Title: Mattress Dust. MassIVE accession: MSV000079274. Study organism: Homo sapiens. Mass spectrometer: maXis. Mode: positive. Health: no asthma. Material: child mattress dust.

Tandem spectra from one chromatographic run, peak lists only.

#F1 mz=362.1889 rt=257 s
**major** 362.1884 227.0547
**moderate** 301.0914 259.0833 319.1082 245.0666 263.0753 359.6832 133.0835 245.0318

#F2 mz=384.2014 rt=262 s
**major** 384.1998
**moderate** 382.1896 381.6913

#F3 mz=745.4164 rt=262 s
**major** 745.4183
**minor** 133.0876

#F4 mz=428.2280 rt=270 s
**major** 428.2261
**moderate** 133.0826 177.1138
**minor** 111.0469 426.2184 144.0768 277.0943 425.7223 375.1931 425.2138

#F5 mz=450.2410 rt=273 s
**major** 450.2405
**minor** 447.7332 448.2294 447.2353 174.0741 133.0870 144.0781

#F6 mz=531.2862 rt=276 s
**major** 531.2862
**moderate** 528.7774 528.2769
**minor** 437.2270 481.2580 529.2812 144.0746 177.1100 525.2879 349.1724

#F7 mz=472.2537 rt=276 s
**major** 472.2543
**minor** 469.2450 133.0869 166.0885 144.0757 447.7304 233.0703 469.7539

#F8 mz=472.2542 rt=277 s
**major** 472.2546
**minor** 469.2412 469.7453 470.2525 144.0786 133.0877

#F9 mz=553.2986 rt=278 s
**major** 553.2996
**moderate** 550.7911
**minor** 550.2925 551.2896 133.0864 449.2332 393.2042 349.1824 481.2570 437.2329 537.2908 493.2584 361.1801 551.7951

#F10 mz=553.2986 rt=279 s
**major** 553.2979
**moderate** 481.2600
**minor** 550.7838 550.2888 537.2917 305.1539 551.2960 437.2302 393.2105 349.1797

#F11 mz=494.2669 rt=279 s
**major** 494.2671
**minor** 491.7616 491.2616 144.0750 177.1103 492.2581 221.1361 133.0862 277.0950 166.0880 178.1121

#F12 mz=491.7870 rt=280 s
**major** 133.0845 177.1086 166.0881 277.0913
**moderate** 469.2363 240.1077 144.0760 188.1001 196.0815 469.7450 221.1334

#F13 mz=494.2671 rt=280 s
**major** 494.2650
**moderate** 491.7608 144.0743 491.2555
**minor** 177.1116 133.0889

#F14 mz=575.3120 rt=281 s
**major** 575.3121
**minor** 481.2629 573.3123 572.8045 525.2845 349.1851 572.3091 437.2308 538.2806 133.0843 482.2661 393.2101 144.0759

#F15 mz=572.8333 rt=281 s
**major** 525.2889 437.2333 349.1798 569.3248 393.2047
**moderate** 361.1735 481.2578 133.0867

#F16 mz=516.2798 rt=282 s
**major** 516.2812
**minor** 133.0860 513.7742 166.0859 513.2690 514.2750 144.0752 221.1338

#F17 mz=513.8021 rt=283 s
**major** 134.0896 177.1099 133.0855 221.1368 144.0782 178.1122 277.0943 349.1815

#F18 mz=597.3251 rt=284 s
**major** 597.3269
**minor** 594.3235 594.8215 525.2773 393.2086 537.2929 349.1791 437.2297 177.1073 595.8153 595.3213

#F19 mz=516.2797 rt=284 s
**major** 516.2811
**moderate** 133.0866
**minor** 144.0752 513.7765 177.1133 513.2715 514.2775

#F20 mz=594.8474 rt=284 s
**major** 133.0831 569.3096 526.2917 581.3151 481.2597 166.0861 305.1555 349.1797

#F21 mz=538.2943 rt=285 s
**major** 538.2939
**minor** 144.0766 177.1076 133.0857 166.0891 535.2816 221.1344 535.7817

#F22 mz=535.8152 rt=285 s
**major** 133.0839 166.0887 144.0759 188.0963
**moderate** 262.1206 177.1116 513.2611 131.0699 124.0782

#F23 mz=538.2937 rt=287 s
**major** 538.2932
**minor** 177.1144 536.2984 535.7876 133.0863

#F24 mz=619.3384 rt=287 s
**major** 619.3386
**minor** 133.0817 617.3318 493.2552 569.3152 525.2839 616.8160 613.3406 581.3124 616.3330 405.2082 449.2382 481.2611

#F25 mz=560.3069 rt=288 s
**major** 560.3069
**minor** 133.0847 557.7944 144.0751 177.1111 558.3073 166.0907 557.2978

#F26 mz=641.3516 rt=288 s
**major** 641.3510
**minor** 638.3413 525.2853 639.3456 133.0849 638.8374 569.3136 481.2517 305.1501 261.1323 581.3104 177.1100 350.1858

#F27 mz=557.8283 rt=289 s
**major** 144.0761 133.0852 262.1163 188.1007 177.1113 166.0889 221.1390

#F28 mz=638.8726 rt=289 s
**major** 133.0836 537.2878 525.2801 569.3084 144.0775 405.2015 178.1179 481.2530 551.2982 482.2695

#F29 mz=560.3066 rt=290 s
**major** 560.3066
**moderate** 557.7970
**minor** 133.0857 177.1117 557.3001

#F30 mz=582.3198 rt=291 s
**major** 582.3202
**minor** 144.0783 579.8171 133.0857 177.1121 580.3123

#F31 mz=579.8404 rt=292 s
**major** 177.1100 166.0920 144.0786 133.0861

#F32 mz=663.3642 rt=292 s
**major** 663.3647
**moderate** 133.0861 660.3595
**minor** 525.2855 569.3147 437.2239 177.1092 221.1300

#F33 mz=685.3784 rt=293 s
**major** 685.3762
**minor** 682.8749 683.3754 682.3694 221.1356 613.3386 393.1994 481.2707 210.1131 133.0865 570.3085 569.3179

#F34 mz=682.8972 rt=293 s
**major** 133.0850 437.2376 177.1096 569.3162 613.3311 669.3737 525.2852
**moderate** 481.2582 526.2930 405.2072 657.3526 625.3467

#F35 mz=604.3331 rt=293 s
**major** 604.3333
**minor** 144.0766 133.0851 602.3299 177.1098 221.1322 601.3411 601.8204

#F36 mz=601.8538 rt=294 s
**major** 133.0857 177.1098 166.0891
**moderate** 188.1001 144.0753

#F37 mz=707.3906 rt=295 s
**major** 707.3911
**minor** 704.3849 177.1094 704.8869 166.0870 705.4030 569.3211 144.0755 481.2623 669.3524 702.3925 133.0834 437.2432

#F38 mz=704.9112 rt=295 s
**major** 133.0856 657.3529 177.1124 569.3233 525.2855 221.1331 581.2917 481.2564 701.3924 613.3438
**moderate** 349.1820 166.0915 437.2368 175.0913

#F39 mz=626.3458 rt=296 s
**major** 626.3450
**minor** 133.0855 166.0903 188.0995 144.0775 623.3427

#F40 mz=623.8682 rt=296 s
**major** 166.0894 133.0846 177.1101

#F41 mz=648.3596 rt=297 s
**major** 648.3613
**minor** 166.0887 133.0858 144.0741 210.1167 645.3559 177.1115 645.8561

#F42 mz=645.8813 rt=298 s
**major** 133.0854 144.0729 188.1020
**moderate** 166.0887 177.1091 221.1386

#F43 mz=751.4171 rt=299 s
**major** 751.4169
**moderate** 133.0862
**minor** 177.1109 657.3624 748.9042 658.3450

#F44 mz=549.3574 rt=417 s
**major** 549.3567
**minor** 547.3808

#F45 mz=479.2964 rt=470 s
**major** 479.2975
**minor** 379.2476 369.1355 339.2832 213.1053

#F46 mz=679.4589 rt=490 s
**major** 679.4607
**minor** 677.3812

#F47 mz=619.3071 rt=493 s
**major** 619.3080
**minor** 499.3593 500.3571 617.3638 539.3436

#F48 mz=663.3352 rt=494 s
**major** 663.3350
**minor** 543.3818 544.3860 563.3923 309.2764 133.0835

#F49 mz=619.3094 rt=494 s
**major** 619.3078
**minor** 499.3537 617.3632

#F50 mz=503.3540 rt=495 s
**major** 503.3527
**minor** 484.2810

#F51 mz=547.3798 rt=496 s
**major** 547.3803
**minor** 133.0875

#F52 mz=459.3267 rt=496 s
**major** 459.3266
**moderate** 354.3365

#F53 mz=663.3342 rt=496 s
**major** 663.3357
**minor** 543.3802 371.1572 227.1963 133.0851

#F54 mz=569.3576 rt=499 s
**major** 227.1973
**moderate** 228.2012 569.3550
**minor** 309.2718 310.2775

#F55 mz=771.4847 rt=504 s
**major** 771.4835
**minor** 248.2045

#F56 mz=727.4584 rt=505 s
**major** 727.4572

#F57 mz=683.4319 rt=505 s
**major** 683.4337
**minor** 291.2344

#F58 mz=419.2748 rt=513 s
**major** 419.2742
**moderate** 297.2761
**minor** 293.1328 298.2798 171.0626 417.3745 294.1421 333.1638 416.3695

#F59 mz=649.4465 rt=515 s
**major** 649.4479

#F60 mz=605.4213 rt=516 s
**major** 605.4207

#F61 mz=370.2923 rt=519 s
**major** 324.3226 132.0652
**moderate** 325.3274
**minor** 114.0553

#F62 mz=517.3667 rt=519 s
**major** 517.3679

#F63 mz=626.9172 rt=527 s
**major** 144.0735 177.1116 133.0866
**moderate** 613.3243 377.2099 421.2404 117.0935 131.0687 221.1392

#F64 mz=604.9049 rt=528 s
**major** 133.0856 177.1109 333.1878 166.0905
**moderate** 289.1621 188.1039 210.1121 221.1361 144.0773 271.2664 375.1974 377.2070

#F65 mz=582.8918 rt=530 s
**major** 177.1102 133.0867 166.0887 144.0771
**moderate** 333.1857 377.2106 289.1609 569.3226 188.1021 175.0954 134.0892 210.1117

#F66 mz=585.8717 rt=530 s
**major** 585.8701
**minor** 133.0860 377.2125 333.1898 463.2462 144.0746 334.1978 421.2326

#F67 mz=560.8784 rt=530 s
**major** 177.1111 133.0852 144.0755 166.0878 333.1845 221.1357
**moderate** 188.0995 377.2083 289.1568 525.2827 523.2739 419.2231 175.0970 463.2409

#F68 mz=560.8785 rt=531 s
**major** 133.0855 177.1100 166.0870 144.0752 289.1590 333.1846
**moderate** 377.2153 419.2260 221.1348 102.0703 168.1056 124.0784 334.1912 391.1896

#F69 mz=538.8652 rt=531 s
**major** 133.0853 177.1097 144.0759 333.1858
**moderate** 340.3188 377.2131 188.1023 289.1589 166.0878 221.1356 283.2620 123.1171 421.2367 341.3221

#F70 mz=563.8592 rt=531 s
**major** 563.8570
**moderate** 561.3940
**minor** 133.0855 377.2126 144.0742 177.1118 166.0871 333.1852 385.1664 525.2814

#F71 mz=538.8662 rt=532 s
**major** 177.1111 133.0846 333.1869 289.1601 144.0769 166.0893
**moderate** 377.2078 221.1371 375.1991 419.2220 457.3130 155.0988 399.2646 334.1910

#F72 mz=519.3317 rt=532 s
**major** 519.3303
**moderate** 517.3688
**minor** 144.0749 133.0843 177.1117 377.2121 333.1872 166.0901 375.1955 289.1601 516.8236 443.3247 334.1848 419.2205

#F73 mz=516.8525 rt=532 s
**major** 177.1100 133.0853 144.0753 377.2136 333.1859
**moderate** 188.1002 375.1941 166.0876 221.1323 481.2593 463.2547 413.2877 146.0901 289.1601

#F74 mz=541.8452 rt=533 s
**major** 541.8453
**minor** 177.1126 144.0770 333.1858 340.3181 188.1040 525.2805 166.0881 538.8400 221.1381 134.0871 419.2241 289.1588 377.2083

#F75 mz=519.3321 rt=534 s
**major** 519.3310
**minor** 517.3692 133.0862 333.1849 144.0753 177.1103 289.1615 166.0867 377.2130 516.8259 359.1998 221.1362 334.1847 290.1675

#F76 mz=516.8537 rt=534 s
**major** 177.1114 133.0859 166.0887 144.0763 333.1845 188.1007
**moderate** 377.2130 289.1593 221.1374 419.2195 481.2631 146.0966 102.0676 413.2788

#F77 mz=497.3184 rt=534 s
**major** 497.3180
**minor** 333.1869 177.1098 133.0863 144.0758 377.2120 188.1018 289.1602 494.8094 494.3038 199.0939 221.1382 419.2250 399.2805

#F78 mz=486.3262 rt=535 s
**major** 133.0845 333.1846 289.1563 144.0763 377.2139
**moderate** 177.1109 421.2356 481.2626 166.0819 413.2806 419.2188 399.2758 155.0966 124.0783

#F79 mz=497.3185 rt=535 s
**major** 497.3178
**minor** 133.0854 333.1862 177.1101 144.0757 494.3099 494.8108 289.1622 377.2114 166.0881 334.1911 481.2608 188.1012 221.1372

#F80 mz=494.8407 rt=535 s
**major** 144.0764 177.1120 133.0859 377.2129 333.1877
**moderate** 166.0879 421.2431 289.1610 481.2622 102.0658 419.2219 188.1034 375.1950 371.2420

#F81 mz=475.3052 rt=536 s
**major** 475.3040
**minor** 473.3426 133.0869 177.1107 377.2111 472.7966 375.1992 472.3000 144.0744 166.0884 333.1880 289.1563 399.2687 309.1855

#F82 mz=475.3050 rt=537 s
**major** 475.3042
**minor** 177.1104 133.0856 166.0887 473.3421 333.1835 472.2910 377.2114 472.7994 289.1595 144.0755 331.1691 437.2425 309.1868

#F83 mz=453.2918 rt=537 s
**major** 453.2910
**minor** 133.0838 333.1881 177.1111 450.7862 289.1604 450.2823 144.0757 451.2946 102.0659 184.0410 421.2364 437.2368 233.0675

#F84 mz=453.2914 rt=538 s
**major** 453.2899
**minor** 133.0869 177.1100 450.7802 450.2814 333.1837 144.0751 289.1598 377.2107 437.2389 277.0894 221.1380 451.2842 199.0947

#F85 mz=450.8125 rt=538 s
**major** 177.1103 333.1852 133.0852
**moderate** 277.0941 437.2280 233.0724 331.1734 375.2044 144.0781 251.0744 377.2093 265.1622 443.2933

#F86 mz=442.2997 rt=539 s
**major** 309.2755
**moderate** 133.0847 333.1870 375.2017 144.0809 177.1105 155.0938 377.2156 437.2379

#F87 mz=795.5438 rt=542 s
**major** 795.5436
**minor** 406.2538

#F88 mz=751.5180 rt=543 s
**major** 751.5175
**minor** 133.0838

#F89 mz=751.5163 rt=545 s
**major** 751.5171

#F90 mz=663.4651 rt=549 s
**major** 663.4646
**minor** 661.4035

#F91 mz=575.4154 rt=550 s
**major** 575.4156
